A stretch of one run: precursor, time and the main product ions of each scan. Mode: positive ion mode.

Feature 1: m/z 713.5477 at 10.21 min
productMz = [107.9527,119.9526,145.0968,191.1317,251.1815,292.1174,313.2690,348.2148,395.3210,433.3062,434.3153,447.3185,458.1803,459.1665,547.0024,549.4487,561.3624,571.4064,573.4697,574.4896,576.5073,644.0266,668.6975,672.0209,695.5298,710.5692,711.6492,713.5489]
RelativeIntensity = [139,144,194,123,128,99,102,118,90,1000,237,168,133,170,104,125,165,106,149,314,94,120,156,104,175,95,123,950]

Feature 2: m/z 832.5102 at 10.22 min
productMz = [117.0689,236.0183,258.0088,263.2324,403.1188,415.2383,439.2291,481.3109,530.2890,531.2959,549.3570,549.3928,575.5102,599.4910,610.4590,613.4792,623.4956,640.5135,643.9655,677.5187,695.5287,697.4599,713.6447,717.4515,721.4649,722.5310,767.5579,832.5056]
RelativeIntensity = [81,81,69,76,68,85,107,79,76,72,76,105,214,78,74,124,78,71,83,67,89,72,90,138,71,90,80,1000]

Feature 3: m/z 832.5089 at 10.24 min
productMz = [118.0612,181.9528,217.1051,236.0280,239.9862,241.0535,257.8966,309.1327,315.2370,360.1410,451.2325,530.2930,552.2855,554.3054,564.3522,573.4489,574.4041,575.4983,576.2700,597.4804,599.4884,623.4788,718.4391,730.5183,768.0095,829.5726,829.6543,832.5016]
RelativeIntensity = [73,109,62,140,90,77,61,82,77,92,67,64,62,84,73,66,77,74,81,112,77,64,96,96,62,86,76,1000]

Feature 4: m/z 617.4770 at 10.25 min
productMz = [117.9583,163.1094,204.9759,220.1718,232.0744,234.1090,235.0946,264.9297,289.9367,291.9422,301.0059,309.9393,334.1865,362.3355,455.9733,456.9788,496.4620,505.3601,507.3759,519.9914,529.5012,540.0046,559.4691,614.5703,615.0742,615.5558,615.6152,617.4823]
RelativeIntensity = [182,123,190,178,162,133,139,119,127,162,188,135,139,172,123,119,143,222,121,111,123,113,131,135,238,103,166,1000]

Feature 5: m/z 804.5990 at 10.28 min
productMz = [115.9523,117.9619,129.0913,164.9695,166.1212,206.0193,236.0347,303.2329,317.1338,323.2883,326.2157,339.1835,394.2746,451.2582,505.3251,519.3621,605.5465,619.4713,621.4266,621.4999,629.5014,657.4287,692.4728,722.0171,774.1490,801.4056,802.5681,804.5936]
RelativeIntensity = [97,104,103,92,100,93,94,79,87,87,99,71,76,72,83,82,84,245,103,122,74,76,124,88,84,80,122,1000]

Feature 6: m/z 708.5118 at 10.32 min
productMz = [159.1149,190.1119,227.1052,307.1129,327.0779,381.1937,439.1917,440.2113,448.0034,463.3010,495.1938,495.2618,496.2664,497.2757,534.4478,551.2363,551.3298,552.3317,553.3250,607.2985,607.3901,608.3419,608.3926,609.4031,663.3582,663.4553,664.4565,665.4717]
RelativeIntensity = [30,28,28,27,33,26,46,38,26,28,36,785,311,74,35,26,1000,299,38,43,815,33,162,70,43,451,237,40]

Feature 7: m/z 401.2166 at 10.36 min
productMz = [117.9610,147.1162,147.1358,189.1481,191.1434,191.9485,210.0388,221.0112,230.0576,247.0967,248.0746,248.0926,249.0811,253.1849,264.1017,274.0907,274.9716,278.0631,325.1473,334.9924,345.6642,350.9722,352.6772,353.1782,353.6800,354.1695,360.1859,395.0491]
RelativeIntensity = [60,70,57,50,81,63,55,53,64,50,68,53,78,53,118,66,55,56,73,66,71,65,1000,530,134,158,91,61]

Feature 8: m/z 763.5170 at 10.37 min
productMz = [101.0258,101.0682,102.0907,164.0025,165.0117,437.1649,457.2330,495.2723,537.2972,551.3223,570.3642,599.5081,600.5157,602.5167,621.3708,621.4943,622.4910,623.4706,647.4111,663.4598,664.3211,665.3209,717.3619,719.4419,719.4734,720.3586,720.4641,732.5450]
RelativeIntensity = [102,1000,97,309,81,103,71,106,87,125,89,133,59,71,96,219,146,112,113,88,147,73,77,75,69,90,71,103]

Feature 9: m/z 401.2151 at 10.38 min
productMz = [105.1107,115.9618,138.9404,148.1207,246.0822,246.1406,248.0122,248.0825,260.0536,264.0802,264.0997,272.1137,280.0705,294.0118,297.9704,298.9824,299.9670,305.0558,310.0246,325.1505,326.9380,352.6825,353.1721,353.6886,354.6730,359.0702,399.2432,399.3188]
RelativeIntensity = [105,105,38,167,78,81,48,100,57,70,91,79,57,46,116,82,89,90,49,162,89,1000,435,83,77,55,76,72]

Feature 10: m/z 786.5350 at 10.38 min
productMz = [95.0813,111.1188,116.0709,123.0912,124.0846,125.0794,167.9814,184.0734,185.0700,263.1408,265.1702,335.1859,337.2691,439.1650,439.2141,495.2647,496.2695,551.2180,551.3273,552.2926,552.3364,575.5009,576.5032,607.3817,608.3911,663.4432,664.4719,784.4893]
RelativeIntensity = [57,34,46,48,1000,144,47,162,46,25,26,27,29,30,39,157,47,31,139,27,26,296,58,173,89,92,58,99]

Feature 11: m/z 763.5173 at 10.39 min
productMz = [98.0706,100.8870,101.0692,101.1403,120.9633,161.1309,164.0069,190.1416,263.2379,392.1694,439.1549,439.2241,503.1306,551.3249,552.3195,556.4777,599.4242,599.5101,600.5094,601.5328,621.4869,622.4819,622.7197,648.2900,661.8238,719.4720,720.4648,722.4313]
RelativeIntensity = [65,108,1000,107,287,103,409,74,109,73,66,102,74,136,83,70,68,118,151,70,334,92,93,67,87,248,126,67]

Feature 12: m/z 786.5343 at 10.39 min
productMz = [95.0835,109.1015,116.0686,123.0890,124.0851,125.0762,149.1290,163.1473,184.0719,227.1165,263.2053,263.2333,296.0778,313.2784,387.3840,495.2601,496.2838,551.3222,575.5076,576.5011,607.3776,608.4014,609.3932,663.4548,740.4501,784.0909,784.1291,784.4669]
RelativeIntensity = [129,70,161,74,899,158,73,79,233,75,71,87,80,66,70,216,76,244,1000,268,168,92,128,98,68,67,101,250]

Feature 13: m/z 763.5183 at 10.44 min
productMz = [101.0686,120.9672,145.9987,163.0573,164.0070,215.1784,255.2142,336.2223,355.1438,451.0236,457.2352,482.2693,551.3149,597.3474,599.5143,600.5120,601.5187,621.4864,622.4820,623.4166,639.5012,665.3024,719.3503,719.4592,720.4707,721.4153,761.5230,761.7947]
RelativeIntensity = [1000,143,134,99,646,135,146,117,113,100,114,157,125,99,166,163,139,610,114,113,99,146,102,350,169,120,143,111]

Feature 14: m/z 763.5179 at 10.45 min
productMz = [101.0682,101.1130,120.9432,120.9649,129.8485,137.1320,164.0075,263.3285,314.2870,336.1799,337.2702,363.3620,457.2427,495.2731,506.2611,560.5151,591.3390,593.4583,599.5012,600.5045,602.5214,621.4955,622.4914,719.4711,720.4663,721.4799,760.0529,761.5528]
RelativeIntensity = [231,102,117,248,139,115,1000,78,77,90,80,77,79,84,79,80,84,83,311,307,79,400,551,197,95,98,107,163]

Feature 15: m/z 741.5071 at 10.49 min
productMz = [97.0649,107.0832,123.1193,125.0530,135.1105,164.0084,172.9781,173.1561,180.0370,203.1736,218.0713,259.2372,306.2787,350.2332,409.3146,450.9872,463.2816,479.1995,531.4184,578.4495,599.4445,599.4961,600.5067,601.5021,636.2875,656.9733,737.5002,741.5034]
RelativeIntensity = [16,15,18,13,13,12,13,16,17,14,14,13,41,15,12,13,30,14,13,14,12,157,108,27,15,15,13,1000]

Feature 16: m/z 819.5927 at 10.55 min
productMz = [158.9626,198.9648,207.0023,261.1343,293.2044,294.9898,295.0644,315.0953,409.1520,449.2407,483.0784,500.0979,521.1106,522.3801,534.9698,616.5016,628.4567,649.3845,685.4481,705.4596,707.4423,717.4528,736.6114,758.4734,817.5755,817.6492,818.0820,819.5864]
RelativeIntensity = [62,76,68,66,58,87,81,68,61,78,101,61,59,69,86,106,89,64,135,86,71,57,89,62,377,85,70,1000]

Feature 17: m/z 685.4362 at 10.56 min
productMz = [108.0840,109.0964,117.0871,164.1144,175.1474,303.2348,313.1932,331.0894,351.7302,400.3120,445.2840,467.2997,478.1344,495.2612,498.2509,525.3606,575.8922,615.4979,616.3835,616.5025,617.4977,625.2610,664.1856,680.4454,682.2660,683.4205,683.4975,685.4355]
RelativeIntensity = [34,32,33,37,32,28,27,28,31,29,28,55,25,26,27,27,43,373,24,203,55,25,29,27,24,44,24,1000]

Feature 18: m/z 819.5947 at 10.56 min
productMz = [409.2131,414.9902,432.1997,473.0367,490.1361,521.2565,546.4388,556.0046,595.3182,604.5416,605.5498,606.5499,615.5124,681.2470,685.4250,706.4424,707.4725,708.4758,733.0172,735.9887,763.5414,764.4222,776.0042,816.0056,816.5721,817.5802,817.7139,819.5944]
RelativeIntensity = [53,51,53,63,34,49,40,37,43,34,41,41,57,34,36,57,81,59,43,43,34,48,33,42,42,261,37,1000]

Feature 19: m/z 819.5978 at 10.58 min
productMz = [148.0320,171.0655,204.9884,251.1983,283.0967,294.0616,310.1345,491.8710,577.3416,588.3828,607.5609,612.2902,619.4843,641.5131,679.5594,685.4331,686.4390,689.9919,705.4601,706.4582,707.4641,755.6442,759.4560,815.5305,815.6449,817.5794,818.0816,819.6093]
RelativeIntensity = [73,89,58,47,51,54,71,42,72,58,48,48,48,38,39,109,63,40,44,128,281,41,41,89,40,349,77,1000]

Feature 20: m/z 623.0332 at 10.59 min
productMz = [186.9576,254.9886,269.9356,270.9361,271.0020,287.9430,290.9858,329.9367,331.9045,331.9519,333.9260,344.8959,349.9717,393.9736,412.0130,413.9730,415.9492,416.0500,455.9872,456.9939,475.9907,477.9788,478.9690,540.0037,541.0286,558.0153,559.0102,623.0283]
RelativeIntensity = [58,59,93,63,64,69,62,77,63,106,78,61,72,122,57,221,126,71,256,66,311,161,124,841,72,382,105,1000]

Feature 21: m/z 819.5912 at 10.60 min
productMz = [174.9552,204.9808,245.2187,264.1254,271.8695,338.2061,339.2847,366.2689,367.0374,385.0836,430.2566,447.0959,534.0580,547.3746,642.5009,660.5095,685.4348,707.4825,707.8251,747.5251,749.5970,759.4652,761.5225,764.5269,776.9933,816.0689,817.4670,817.5821]
RelativeIntensity = [260,290,366,234,211,264,264,208,268,208,275,373,272,313,309,253,366,294,253,219,230,215,373,219,208,211,287,1000]

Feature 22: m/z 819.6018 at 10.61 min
productMz = [204.9887,236.0315,296.1874,355.1451,454.2275,490.2935,500.2953,503.3199,505.3156,529.9661,548.4173,602.5092,602.9806,605.4713,609.0258,612.3929,616.5120,687.4180,705.4519,707.4712,708.4698,760.5096,765.5477,816.6113,817.5684,817.6121,817.6412,819.5901]
RelativeIntensity = [85,76,61,76,53,79,58,77,76,80,72,52,72,81,91,58,62,71,146,64,112,60,50,86,111,56,56,1000]

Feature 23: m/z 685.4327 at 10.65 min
productMz = [119.9561,225.1580,246.0286,287.0088,313.2668,320.2585,351.2173,354.9656,359.2198,403.2664,438.7782,450.9915,503.3141,548.9684,573.3777,615.4952,615.7477,616.4988,617.5069,618.5207,619.3861,645.1564,647.1579,661.9686,681.1519,682.5190,683.4136,685.4391]
RelativeIntensity = [63,76,54,122,92,59,68,60,84,62,72,112,57,87,92,1000,58,400,56,55,77,66,61,117,76,145,78,558]

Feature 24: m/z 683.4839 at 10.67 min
productMz = [300.2753,359.2455,392.2032,397.3752,438.2840,459.2744,487.3189,495.2854,496.3293,496.8319,551.3325,561.4748,562.3469,583.0208,595.0165,615.1336,615.5000,615.6119,616.5006,616.5503,617.5029,639.4354,641.4304,650.4169,655.5086,680.4624,680.5695,681.2647]
RelativeIntensity = [114,54,86,68,68,114,85,65,115,114,85,72,77,110,98,85,1000,68,786,127,132,64,110,102,67,73,70,213]

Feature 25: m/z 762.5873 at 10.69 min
productMz = [145.9918,157.1067,164.0056,362.1967,382.2128,426.2109,436.2572,448.3289,492.3275,494.3496,495.3576,538.3401,539.3403,599.4987,600.5067,604.4585,606.4762,607.4721,621.4805,622.4832,622.5205,650.4526,651.4715,719.4676,727.4696,758.8479,760.5865,762.5884]
RelativeIntensity = [57,56,356,55,55,70,79,97,108,176,78,96,125,79,69,59,114,81,288,73,54,335,86,119,79,55,72,1000]

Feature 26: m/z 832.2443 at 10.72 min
productMz = [147.0612,221.0839,236.0191,239.0909,240.1002,281.0527,283.0474,295.0988,296.1120,299.0611,301.0581,314.1161,355.0314,355.0669,356.0780,357.0627,359.0340,369.1223,415.0195,418.0260,421.0038,429.0854,430.0915,432.0769,505.0987,525.3508,533.9637,577.1472]
RelativeIntensity = [178,120,98,271,93,269,150,150,103,353,285,96,111,1000,316,132,124,123,91,87,94,89,152,100,147,112,118,103]

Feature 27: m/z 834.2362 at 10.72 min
productMz = [120.9585,221.0796,236.0258,241.0880,265.0656,281.0481,282.0596,284.0425,288.0013,299.0611,339.1230,355.0663,356.0619,357.0631,360.0330,415.0352,415.2193,416.0260,429.0858,439.2112,461.1979,561.1006,576.2715,577.2701,788.4775,831.5810,832.5201,832.6038]
RelativeIntensity = [169,239,183,182,322,225,196,232,160,576,174,1000,423,327,166,284,183,250,254,205,153,151,302,228,158,193,466,216]

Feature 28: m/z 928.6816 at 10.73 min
productMz = [188.9077,280.8284,332.1454,526.7357,577.5227,690.6664,757.5166,760.5403,763.9049,771.3011,777.4514,817.5762,843.6090,844.6042,854.4392,857.5908,867.6516,887.0397,924.6549,926.1273,926.3026,926.6099,926.6693,926.8319,928.6924]
RelativeIntensity = [114,100,82,114,93,131,76,92,104,114,101,76,114,76,47,82,43,71,43,104,92,43,73,51,1000]

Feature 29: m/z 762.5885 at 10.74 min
productMz = [120.9587,164.0061,171.1142,260.1200,318.2047,352.1408,376.2452,390.2587,427.2155,439.2128,448.3404,449.3492,457.2270,492.3322,494.3433,495.3505,504.3911,538.3371,594.4276,599.5035,604.4651,621.4996,622.4886,650.4568,651.4720,660.5200,759.5627,762.5876]
RelativeIntensity = [64,223,60,69,55,74,59,70,52,91,93,61,55,68,80,59,58,104,56,104,80,174,118,302,190,52,55,1000]

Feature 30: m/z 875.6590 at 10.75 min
productMz = [119.9675,141.0768,166.1571,200.1051,206.9105,210.0632,219.0999,295.2247,314.2133,317.1374,372.9633,388.9843,416.9913,526.7823,554.7318,579.3471,745.4698,750.9816,804.5240,806.9811,843.6128,854.1984,873.0742,873.1232,873.5836,873.6917,874.0838,875.6575]
RelativeIntensity = [169,85,99,123,114,106,75,73,86,85,123,73,94,86,90,70,79,93,94,89,86,86,76,104,148,82,90,1000]

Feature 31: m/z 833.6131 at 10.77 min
productMz = [175.9998,177.0855,225.0376,232.0317,239.0937,267.1059,268.0890,281.0538,285.0970,337.2327,338.2155,355.0689,359.0221,389.1849,415.2125,416.0518,439.2390,611.4019,613.3865,719.4702,721.4787,773.5914,774.6209,790.7039,830.5991,830.7202,831.5992,833.6125]
RelativeIntensity = [64,98,63,72,101,61,60,101,272,68,83,186,99,81,58,66,70,65,66,90,76,97,57,82,120,68,332,1000]

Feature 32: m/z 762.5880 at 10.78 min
productMz = [129.9935,164.0074,186.0755,216.1405,288.1238,306.1368,362.1975,363.2592,382.2275,400.2496,446.2546,482.2711,492.3344,494.3547,494.6051,520.3187,530.3773,538.3361,599.5018,606.4648,621.4896,622.4877,650.4629,651.4708,719.4665,721.4694,760.5403,762.5875]
RelativeIntensity = [39,59,39,61,45,65,46,40,60,38,41,37,65,67,50,47,46,130,119,83,157,76,384,171,53,39,41,1000]

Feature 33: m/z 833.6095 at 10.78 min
productMz = [203.0680,207.0286,221.0036,221.0915,239.0885,239.1234,249.0720,267.0797,267.1273,267.1646,285.0969,286.0947,300.0679,355.0311,359.0265,391.2808,400.9888,549.3492,633.0656,722.4775,771.5775,773.5692,774.5657,829.5005,831.0884,831.4841,831.6118,833.6185]
RelativeIntensity = [42,42,40,76,77,37,38,224,49,41,353,53,41,66,36,46,42,36,37,56,91,65,55,53,42,44,219,1000]

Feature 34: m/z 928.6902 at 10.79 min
productMz = [260.1362,338.1691,345.1504,350.1560,362.1551,363.1570,425.2104,427.1369,577.5364,578.5085,622.5210,632.5560,758.4626,760.4677,762.5067,791.4945,793.4873,816.5456,859.3136,866.5873,868.7281,869.6793,870.6200,872.6302,924.7068,926.3174,926.6543,928.6866]
RelativeIntensity = [108,66,80,82,197,146,62,91,59,54,121,51,60,77,112,67,54,89,52,82,61,62,94,85,84,94,188,1000]

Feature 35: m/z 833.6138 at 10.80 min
productMz = [101.0675,115.9628,184.0737,221.0878,236.0273,239.0993,267.0859,281.0533,285.0987,286.1020,301.0678,305.2034,340.1707,341.0287,355.0644,415.2263,416.0339,428.8561,430.1021,531.1670,610.3731,661.4674,719.4734,773.5897,774.5781,831.0880,831.6164,833.6107]
RelativeIntensity = [117,68,70,116,90,124,296,90,155,76,71,63,71,70,121,93,78,86,64,71,98,102,67,128,113,62,233,1000]

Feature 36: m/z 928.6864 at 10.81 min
productMz = [157.0857,166.0874,274.1444,298.9216,333.0117,334.1738,342.1313,362.1589,380.1594,445.2595,523.2646,621.5269,631.0846,757.5419,814.5860,816.5566,833.5375,858.9875,860.6256,866.7645,867.6738,869.6677,871.6693,883.4695,924.7040,926.6720,926.8141,928.6899]
RelativeIntensity = [79,132,63,79,78,56,69,99,72,58,76,77,54,97,71,96,60,53,81,81,68,79,85,55,91,266,58,1000]

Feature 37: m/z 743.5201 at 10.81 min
productMz = [95.0816,129.9870,235.1401,263.2152,317.2001,353.2373,363.1543,381.1123,392.2849,455.0145,460.1983,461.2634,599.5001,600.4990,601.5157,628.4216,656.7643,661.5323,676.2874,720.1016,726.5723,741.3831,741.5043,743.5225]
RelativeIntensity = [170,214,116,107,81,180,87,87,43,70,54,71,211,91,133,48,51,53,105,81,79,91,212,1000]

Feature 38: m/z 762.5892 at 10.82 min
productMz = [106.9633,120.9563,164.0073,184.0960,260.1255,262.1382,306.1333,362.1840,380.2047,390.1819,408.1922,446.2425,492.3311,494.3382,520.3289,538.3387,599.4938,601.5027,604.4650,621.4792,622.4811,650.4595,651.4621,697.7869,719.4289,760.5405,761.0540,762.5859]
RelativeIntensity = [53,78,212,56,69,95,64,56,81,57,92,69,74,74,93,206,109,59,66,159,56,319,132,60,43,156,100,1000]

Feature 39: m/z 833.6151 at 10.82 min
productMz = [149.0406,166.1078,167.0576,175.1407,190.1227,205.0888,233.1190,236.0240,239.0892,265.0650,267.0377,267.0760,303.1024,310.1833,439.2168,552.2644,576.2839,579.3480,603.5358,623.4855,720.4760,747.5728,763.4875,773.7407,775.5896,830.5474,831.6160,833.6150]
RelativeIntensity = [180,294,148,217,150,163,223,261,332,200,169,374,140,150,144,238,196,146,142,167,169,157,280,159,146,138,925,1000]

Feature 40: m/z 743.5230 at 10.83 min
productMz = [115.9638,151.1516,176.1017,194.9977,245.2224,263.2334,395.3439,445.3280,511.1493,512.1494,587.4545,599.5127,600.5081,609.1667,616.3206,674.4572,676.6432,687.2186,703.4880,736.1375,740.4735,741.0837,741.4732,743.5227]
RelativeIntensity = [215,139,87,86,93,118,165,80,139,124,150,382,122,87,112,67,86,106,84,74,120,53,251,1000]

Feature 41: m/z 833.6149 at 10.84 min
productMz = [120.9596,138.0527,157.0728,166.1037,177.0894,192.0220,195.0993,218.0164,239.0907,265.0655,285.0901,288.1035,300.0683,342.9582,343.0860,393.2171,405.1910,432.2367,439.2193,576.2706,578.2742,597.0150,621.5377,764.6627,772.5979,818.2302,831.6230,833.6158]
RelativeIntensity = [131,132,165,230,113,109,113,127,170,141,306,121,103,105,152,139,127,105,172,154,114,101,100,108,131,129,727,1000]

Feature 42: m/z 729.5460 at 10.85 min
productMz = [125.0869,132.9854,137.0936,176.0620,225.0380,227.0887,271.1144,306.2904,311.0742,327.2452,337.1645,380.3382,395.2794,589.5206,597.2416,660.9614,661.4376,685.4491,686.4397,686.8045,687.4695,692.8958,716.0074,726.1504,727.4811,727.5712,727.9705,729.5378]
RelativeIntensity = [60,46,54,59,77,52,60,73,49,56,97,49,51,63,56,74,50,144,202,50,82,65,44,71,59,45,78,1000]

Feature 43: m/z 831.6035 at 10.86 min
productMz = [215.0578,249.0547,265.0638,267.0785,268.0883,283.0801,285.0847,299.0605,325.1998,355.0856,359.0261,388.0988,433.2348,435.0021,478.2532,478.2948,545.3485,547.3210,549.3395,553.2603,561.9996,590.3820,719.4017,719.4729,721.5010,759.5078,760.6040,831.6056]
RelativeIntensity = [107,80,139,187,81,109,86,69,74,202,85,78,86,70,97,131,90,164,81,74,97,141,81,91,78,86,73,1000]

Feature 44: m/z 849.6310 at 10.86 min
productMz = [144.0621,251.1132,251.1404,252.1296,287.1989,355.0571,447.0062,457.0205,511.3810,514.0084,569.3786,613.0262,767.3456,784.3993,784.4654,785.4797,787.6149,792.5748,805.7709,808.9997,813.0012,816.0344,845.6362,846.6120,846.6644,847.5201,847.5888,849.6273]
RelativeIntensity = [130,132,152,126,126,132,144,215,132,140,221,116,207,148,294,107,114,114,162,126,156,112,272,221,107,114,237,1000]

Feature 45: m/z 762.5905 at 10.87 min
productMz = [164.0090,240.1518,280.1648,306.1339,345.1770,374.2405,380.2008,418.2544,439.2126,446.2393,474.3166,494.3772,538.3380,539.3567,599.4953,600.5005,605.4500,621.4921,622.4872,629.5029,650.4563,651.4702,719.4432,760.4792,760.5683,760.7182,761.0507,762.5870]
RelativeIntensity = [343,64,55,85,56,54,141,66,66,76,68,61,147,56,110,117,83,64,198,53,392,88,117,68,158,52,106,1000]

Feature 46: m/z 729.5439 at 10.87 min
productMz = [165.0074,184.9732,226.9509,258.9770,264.1375,319.1085,395.2423,435.2520,443.3524,485.2722,493.0060,508.3297,661.0303,664.1744,669.7552,670.5146,685.4332,685.4922,686.4351,686.4769,687.4366,695.2824,706.4645,711.5328,712.5571,726.0115,727.4679,729.5477]
RelativeIntensity = [60,83,78,73,135,68,64,66,63,60,74,63,61,56,81,61,256,64,62,76,83,61,66,122,80,114,64,1000]

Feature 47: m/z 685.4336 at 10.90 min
productMz = [143.9386,146.9855,225.0405,281.2491,310.9663,332.9579,355.0691,373.2881,379.1100,423.0386,429.0829,442.2430,483.0017,525.2655,556.3625,558.5994,571.9846,585.4661,585.4910,588.4578,595.9570,615.5135,615.5592,617.4925,622.3592,647.0056,683.6138,685.4403]
RelativeIntensity = [171,175,273,160,140,100,442,131,104,115,140,100,113,112,119,144,119,150,169,104,100,129,125,179,154,104,177,1000]

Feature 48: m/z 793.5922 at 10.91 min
productMz = [164.9767,193.1733,196.1036,226.9534,235.2009,309.0564,383.2818,417.0926,491.3898,513.3450,526.3074,538.3377,558.9830,576.5070,607.1705,607.3739,621.5064,623.9149,705.3668,719.4545,723.2768,756.4722,761.5592,790.3814,790.6376,791.5602,791.6302,793.6041]
RelativeIntensity = [154,135,137,198,124,131,147,137,91,326,69,126,177,72,168,93,120,114,70,109,130,128,82,82,76,211,116,1000]

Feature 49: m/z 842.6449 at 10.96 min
productMz = [213.0085,226.9650,236.0237,269.9579,336.2095,337.1660,482.3410,483.0047,492.7935,504.2588,534.3806,545.4161,559.2263,600.4016,600.4521,616.3905,618.3881,629.0407,728.5080,729.5234,730.5283,730.5971,731.5847,763.9628,774.5392,796.7114,840.6221,842.6427]
RelativeIntensity = [47,83,67,66,70,58,37,57,78,55,62,62,38,43,43,38,62,46,122,42,93,99,40,52,94,61,337,1000]

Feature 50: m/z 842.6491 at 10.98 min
productMz = [181.0535,201.0880,215.0148,221.0413,247.1585,315.1586,329.9362,368.1446,471.1636,498.2891,504.2885,520.3392,570.3088,616.3641,619.4099,649.0095,730.5298,731.5300,731.5783,732.5374,764.0326,775.0571,802.9927,818.6864,822.9274,839.6115,840.6419,842.6517]
RelativeIntensity = [48,71,47,45,44,38,34,31,37,40,30,38,33,36,45,39,166,74,33,38,41,83,34,36,41,41,218,1000]

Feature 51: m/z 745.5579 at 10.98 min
productMz = [306.0153,317.2457,336.2134,409.1936,461.2167,464.2778,465.0308,513.5394,522.3217,537.4608,551.0312,573.4796,584.0026,589.3770,633.4294,634.4324,635.4415,636.4645,644.9849,686.5451,707.0450,711.4898,725.8277,743.5294,743.5767,743.6503,744.0223,745.5631]
RelativeIntensity = [33,28,34,34,27,45,29,47,45,28,27,27,50,28,238,100,55,40,32,35,37,38,38,27,43,40,27,1000]

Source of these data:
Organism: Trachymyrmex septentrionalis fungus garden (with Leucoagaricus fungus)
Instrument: maXis
Material: fungus garden
Setting: Georgia (colony collection site)
Extract: dichloromethane-methanol 2:1
Latitude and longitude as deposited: 33.08 N, 81.77 W
Method: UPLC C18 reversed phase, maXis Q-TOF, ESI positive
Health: healthy
Title: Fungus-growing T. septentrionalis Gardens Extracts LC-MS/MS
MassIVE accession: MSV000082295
